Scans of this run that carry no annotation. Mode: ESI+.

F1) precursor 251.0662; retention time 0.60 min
Product m/z	84.9605	86.0246	88.1127	104.1071	138.0567	164.0165	166.0499	167.0559	178.0888	189.0092	200.9215	207.0197	207.0791	210.9538	218.9322	228.9171	232.1582	232.9320	233.1618	246.9276	251.0660
I(rel)	70	72	41	246	87	784	1000	107	91	40	100	36	105	82	38	102	191	99	114	57	988

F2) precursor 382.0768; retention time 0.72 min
Product m/z	136.0636	169.0491	185.0421	186.0479	203.0523	220.1231	231.0472	232.0532	240.0119	252.0761	300.0334	308.0381	336.0354	382.0758
I(rel)	95	43	1000	83	298	106	389	32	43	103	81	31	85	253

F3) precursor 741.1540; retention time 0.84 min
Product m/z	79.0109	124.0948	168.8047	185.0424	197.1454	201.9174	215.9191	231.0518	238.1681	264.0408	268.0153	280.0154	298.0282	354.8173	382.0765	383.0837	405.1060	419.0371	437.0486	505.7137	573.7827
I(rel)	48	57	54	450	57	62	58	279	68	117	60	203	74	62	1000	125	56	86	361	61	65

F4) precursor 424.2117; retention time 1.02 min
Product m/z	84.9597	147.0439	188.0595	198.0435	216.0544	217.0577	234.0647	311.1269	312.1306	329.1382
I(rel)	71	33	43	164	1000	69	199	374	65	33

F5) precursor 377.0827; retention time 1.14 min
Product m/z	85.0291	121.1398	125.0248	127.0404	128.8725	143.9034	147.0456	152.0358	163.0413	179.1542	180.0292	181.0343	197.0449	198.0425	215.0554	232.9303	250.9413	377.0828
I(rel)	44	35	45	44	36	44	45	61	198	44	1000	79	57	76	214	60	75	280

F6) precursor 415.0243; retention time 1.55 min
Product m/z	103.0139	119.0080	132.9872	135.0452	145.0300	163.0390	164.0425	225.0162	234.9823	305.0265
I(rel)	34	165	517	68	110	1000	133	65	164	31

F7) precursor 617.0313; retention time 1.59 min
Product m/z	100.9921	112.9923	119.0026	131.0031	132.9823	135.0452	145.0302	149.0141	150.9914	158.9966	163.0390	164.0443	169.0039	177.0069	190.9888	202.9880	207.0211	208.9967	217.0049	218.9992	220.9975	229.0036	237.0070	238.0137	239.0105	246.9801	247.0156	255.0172	264.9907	273.0316	282.9976	295.0158	322.9972	436.9877	454.9976	456.0084
I(rel)	99	120	45	211	123	78	103	129	451	294	1000	152	82	302	113	43	95	198	42	123	178	41	768	101	44	81	85	307	476	79	235	45	124	161	775	109

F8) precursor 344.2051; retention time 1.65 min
Product m/z	80.0496	85.0285	87.0441	120.0444	123.1168	136.0392	144.1019	148.0392	149.0429	164.0341	165.0377	166.0499	182.0448	344.2068
I(rel)	38	32	46	105	46	44	144	1000	74	722	81	391	67	66

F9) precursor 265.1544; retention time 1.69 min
Product m/z	81.0701	84.0816	89.1073	102.0913	123.1169	145.0283	146.1175	177.0330	177.0547	178.0580	215.1517	219.1491	228.0178	246.1370	248.1320
I(rel)	61	40	52	281	143	168	151	32	1000	107	92	120	66	34	67

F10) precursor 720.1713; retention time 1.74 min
Product m/z	147.0441	185.0421	203.0525	231.0112	231.0471	366.0796	367.0829	377.0850
I(rel)	37	92	37	41	38	1000	179	118

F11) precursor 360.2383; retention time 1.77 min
Product m/z	116.1070	123.1168	136.0393	146.0984	159.0653	164.0343	165.0378	176.0917	182.0449	216.1232	360.2394
I(rel)	72	48	34	50	52	1000	73	32	249	193	183

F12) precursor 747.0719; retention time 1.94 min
Product m/z	91.0553	119.0494	147.0441	148.0474	150.0573	158.9964	177.0068	178.0499	179.0561	196.0607	208.0607	221.0136	239.0230	257.0336	264.9911	287.0273	297.0285	305.0325	323.0488	375.0085	393.0121	411.0241	429.0320	455.0059
I(rel)	33	94	1000	96	36	65	68	298	51	83	97	73	164	95	39	38	63	40	33	33	58	68	42	33

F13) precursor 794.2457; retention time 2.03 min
Product m/z	137.0472	153.0545	166.0499	181.0369	194.0448	196.0605	197.0639	212.0553	224.0555	225.0591	242.0659	243.0692
I(rel)	32	44	173	106	188	597	57	115	1000	125	528	67

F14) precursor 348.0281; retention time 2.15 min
Product m/z	90.9476	95.0492	123.0441	128.9632	151.9793	164.0342	169.9900	181.9899	200.0004	202.0002	209.9848	210.9873	212.0011	212.9846	221.9849	222.9564	225.9801	227.9966	230.0130	230.9947	237.9796	239.9961	240.9979	243.9732	250.0019	255.9902	265.9742	266.9777	268.0120	274.0009	283.9842	285.9854	307.0006	308.0033	325.0114	327.0127
I(rel)	51	83	45	47	185	60	67	455	83	42	1000	113	178	109	208	48	76	59	42	78	220	397	57	82	46	428	365	53	50	49	89	79	190	44	101	47

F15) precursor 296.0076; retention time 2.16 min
Product m/z	84.9598	102.9702	120.9808	200.0299	201.0380	217.0319	232.9287	240.0177	241.0020	246.0350	250.9385	254.0228	256.0195	274.0298	277.9968	296.0071
I(rel)	1000	217	91	217	61	33	64	56	33	79	40	36	572	122	142	289

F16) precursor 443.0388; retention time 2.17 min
Product m/z	84.9598	85.0290	86.0974	101.0603	102.0921	102.9713	103.0399	120.9819	131.0466	166.0516	175.1203	185.0144	194.0152	209.0018	212.0261	224.0229	227.0125	238.0042	240.0181	242.0368	250.0057	252.1633	258.0089	258.0328	268.0168	277.9962	279.0015	296.0074	363.3888	439.8537
I(rel)	1000	39	147	46	128	183	40	76	35	40	66	39	136	114	168	334	51	66	334	139	148	46	44	192	76	413	37	588	37	38

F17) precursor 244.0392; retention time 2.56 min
Product m/z	102.0914	179.9967	198.0074	199.0104	216.0183	221.0237	226.2168
I(rel)	80	234	1000	77	148	39	31

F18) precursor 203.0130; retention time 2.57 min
Product m/z	118.0231	127.0285	139.9823	141.0258	150.0312	159.0365	189.0364	198.0074
I(rel)	60	185	37	540	1000	75	31	101

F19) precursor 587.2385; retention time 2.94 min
Product m/z	86.0601	116.1092	143.0288	145.0623	196.9109	198.0459	211.0755	238.0927	248.1302	252.1626	264.1067	280.1583	282.1198	313.1239	314.1464	339.1777	373.1476	458.2018	509.9598	569.2354	587.2391
I(rel)	195	20	25	138	21	20	22	25	26	38	28	133	109	46	99	80	24	45	24	71	1000

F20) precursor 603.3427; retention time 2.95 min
Product m/z	84.0808	123.1183	166.1608	202.1101	260.1531	284.1852	285.1884	485.2847	567.3638	568.3672
I(rel)	253	117	35	35	79	142	116	130	1000	284

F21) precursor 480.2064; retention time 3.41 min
Product m/z	95.0497	105.0709	109.1016	121.0663	185.1342	195.1190	203.1458	213.1311	231.1416	241.1254	249.1485	250.1517	277.1454	427.1674
I(rel)	37	34	35	154	41	36	105	111	205	34	1000	243	49	47

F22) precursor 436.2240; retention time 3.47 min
Product m/z	89.0603	133.0875	149.0248	262.1110	264.0911	287.1304	297.1177	305.1403	315.1214	316.1286	333.0972	333.1329	334.1367	351.1430	352.1504	404.2117
I(rel)	42	31	88	38	158	69	31	37	167	34	54	1000	241	232	64	98

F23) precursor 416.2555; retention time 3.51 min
Product m/z	81.0706	84.0813	90.9770	109.1018	121.1020	123.1175	140.0701	149.1093	160.0983	176.0726	202.1091	232.9286	261.1186	277.1927	278.2017	279.2050	286.1462	289.1469	304.1536	305.1620	307.1555	318.1736	325.1316	351.1510	369.1579	416.2543
I(rel)	20	24	22	25	20	40	78	130	72	71	29	21	22	30	72	27	60	27	506	117	42	64	37	30	36	1000

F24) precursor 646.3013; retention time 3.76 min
Product m/z	76.0219	81.0707	84.0454	107.0867	116.0177	121.0659	125.0966	129.0670	130.0508	145.0625	162.0222	179.0483	181.1240	192.0860	193.1249	194.1015	231.0433	233.0598	254.1236	256.1407	283.0214	303.1994	308.0948	311.1454	335.1749	346.1917	371.1643	378.2096	383.1705	396.2292	481.2376	482.2481	499.2472	500.2502	501.2644	571.2800
I(rel)	174	115	36	57	60	36	87	48	45	42	242	302	38	49	41	50	179	257	45	36	41	54	57	35	135	127	194	208	42	110	250	101	1000	329	155	127

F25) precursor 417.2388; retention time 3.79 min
Product m/z	90.9766	220.9372	279.1782	279.2061	280.2091	282.9092	305.1402	333.1332	417.2382
I(rel)	21	10	12	266	54	13	10	36	1000

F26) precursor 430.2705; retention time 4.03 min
Product m/z	81.0705	89.0248	89.0602	90.9773	105.0709	119.0868	133.0648	134.0681	135.0818	138.0564	149.1090	159.0676	159.1188	176.0730	194.9390	216.1262	286.1498	291.2089	292.2183	318.1700	319.1731	332.1889	359.2006	376.9131
I(rel)	60	30	31	42	115	114	1000	290	33	38	173	36	31	135	39	112	33	41	132	850	213	51	116	30

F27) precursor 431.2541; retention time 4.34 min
Product m/z	105.0700	119.0868	136.1013	140.0682	149.1094	272.2261	293.1909	293.2219	294.2249	306.2056	431.2539
I(rel)	22	14	12	34	11	14	16	327	80	19	1000

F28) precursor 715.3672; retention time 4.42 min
Product m/z	79.0551	81.0707	91.0550	93.0709	95.0500	95.0864	105.0705	107.0865	109.1021	119.0863	121.1026	131.0861	133.1030	135.1177	138.0564	145.1021	150.0571	154.0498	163.1128	166.0498	167.0555	173.1334	178.0499	179.0550	194.0447	195.0525	212.0578	275.2044	289.2202	362.2010	402.1959	409.1664	447.3520	573.4901	574.5019	575.5090
I(rel)	90	146	42	108	37	145	45	121	50	50	93	33	106	37	42	40	111	285	40	1000	90	39	457	42	392	197	43	130	41	44	43	36	67	206	98	108

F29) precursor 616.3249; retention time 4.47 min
Product m/z	107.0867	116.0175	117.0910	170.1021	173.1334	175.1351	272.1188	273.1268	277.2175	366.2531	469.2729	470.2761	471.2790	541.3022
I(rel)	35	33	399	297	36	120	262	37	50	92	1000	283	42	49

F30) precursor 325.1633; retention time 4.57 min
Product m/z	81.0707	83.0864	91.0549	93.0708	95.0865	97.0657	97.1020	105.0708	107.0868	109.1021	111.0815	119.0865	121.1027	123.0816	125.0973	131.0869	133.1021	145.1027	147.1181	163.1128	163.1495	181.1610	198.1852	199.1917	243.2090	258.1390	279.2473	280.2258	281.2335	289.1814	291.1978	308.2270	325.1624
I(rel)	31	23	7	28	27	25	11	13	24	14	14	12	26	7	8	9	17	11	8	9	12	9	216	28	19	7	26	117	10	9	7	29	1000

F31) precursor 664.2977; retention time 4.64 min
Product m/z	81.0707	91.0550	119.0503	119.0865	133.1020	147.0441	147.1183	148.0495	163.0408	166.0514	194.0469	275.1999	293.2158	355.1873	465.2196
I(rel)	69	39	103	33	38	1000	77	102	78	38	35	251	80	34	101

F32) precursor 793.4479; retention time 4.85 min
Product m/z	379.2458	437.1934	438.1967	439.1995
I(rel)	121	1000	298	30

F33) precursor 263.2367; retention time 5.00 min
Product m/z	79.0551	81.0701	83.0866	85.0657	85.1017	91.0544	93.0700	95.0856	96.0898	97.0658	97.1023	105.0699	107.0868	109.1012	119.0855	121.1014	123.0812	123.1168	133.0655	133.1030	135.1168	137.1343	147.1172	149.1329	151.1503	161.1328	163.1483	165.1643	175.1484	179.1809	189.1663	219.1761	223.0669	225.0460	245.2263	246.2336
I(rel)	159	917	175	95	53	135	272	1000	71	98	127	159	211	646	179	314	64	283	57	222	200	94	167	134	109	193	145	134	145	62	77	53	38	77	587	112

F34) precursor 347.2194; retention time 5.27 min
Product m/z	277.1401	347.2195
I(rel)	9	1000

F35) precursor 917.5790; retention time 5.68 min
Product m/z	479.2455	493.2606	537.2509	547.2343	551.2657	552.2706	553.2761	579.2617	607.2560	639.2827	640.2852	830.5703	917.5790
I(rel)	58	42	56	34	1000	587	121	45	44	228	98	46	108

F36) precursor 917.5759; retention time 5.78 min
Product m/z	465.2306	479.2456	480.2511	493.2614	503.2455	517.2205	519.2386	537.2500	547.2335	551.2654	552.2705	553.2757	565.2449	579.2631	580.2662	607.2543	621.2730	622.2751	639.2819	640.2854	830.5676	917.5774
I(rel)	31	73	38	49	47	47	32	72	43	1000	586	118	37	67	32	53	120	62	277	123	32	120

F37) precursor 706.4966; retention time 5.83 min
Product m/z	327.0775	383.1408	384.1441	439.2032	440.2065	495.2657	496.2690	497.2722	551.3283	552.3315	607.3911	608.3944	663.4536	664.4570
I(rel)	129	327	64	600	140	1000	270	32	510	156	486	166	323	102

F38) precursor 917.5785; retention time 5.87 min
Product m/z	203.1096	259.1690	260.1728	458.2185	465.2372	479.2469	480.2576	493.2661	503.2447	519.2474	537.2516	547.2372	551.1419	551.2656	552.2704	553.2755	561.2606	565.2461	579.2613	580.2686	607.2568	608.2712	621.2733	622.2783	639.2819	640.2858	641.2727	830.5853	917.5781
I(rel)	37	169	132	33	47	80	46	34	81	37	60	47	32	1000	634	128	31	66	118	55	75	32	150	68	317	163	48	45	156

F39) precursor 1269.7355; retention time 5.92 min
Product m/z	461.2322	547.2704	548.2733	607.2915	608.2947	609.2968
I(rel)	37	204	77	1000	408	43

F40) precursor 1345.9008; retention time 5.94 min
Product m/z	383.1482	384.1505	439.2122	440.2077	441.2172	459.2165	460.2323	461.2407	495.2662	496.2695	497.2724	533.2543	534.2578	551.3277	552.3308	553.3369	592.2684	593.2758	594.2794	595.2911	607.3907	608.3956	609.3984	663.4573	664.4572	665.4595	685.4358	871.5735	872.5756
I(rel)	44	43	84	109	36	57	44	33	166	181	90	505	165	67	99	66	215	1000	361	32	76	131	97	105	200	109	245	257	209

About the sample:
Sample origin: Zea mays with Bacillus subtilis
Mass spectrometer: Q-Exactive
Preparation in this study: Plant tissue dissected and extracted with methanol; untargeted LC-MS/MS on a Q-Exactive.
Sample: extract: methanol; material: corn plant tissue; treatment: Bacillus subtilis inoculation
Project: Corn-Bacillus Interaction V
Tags: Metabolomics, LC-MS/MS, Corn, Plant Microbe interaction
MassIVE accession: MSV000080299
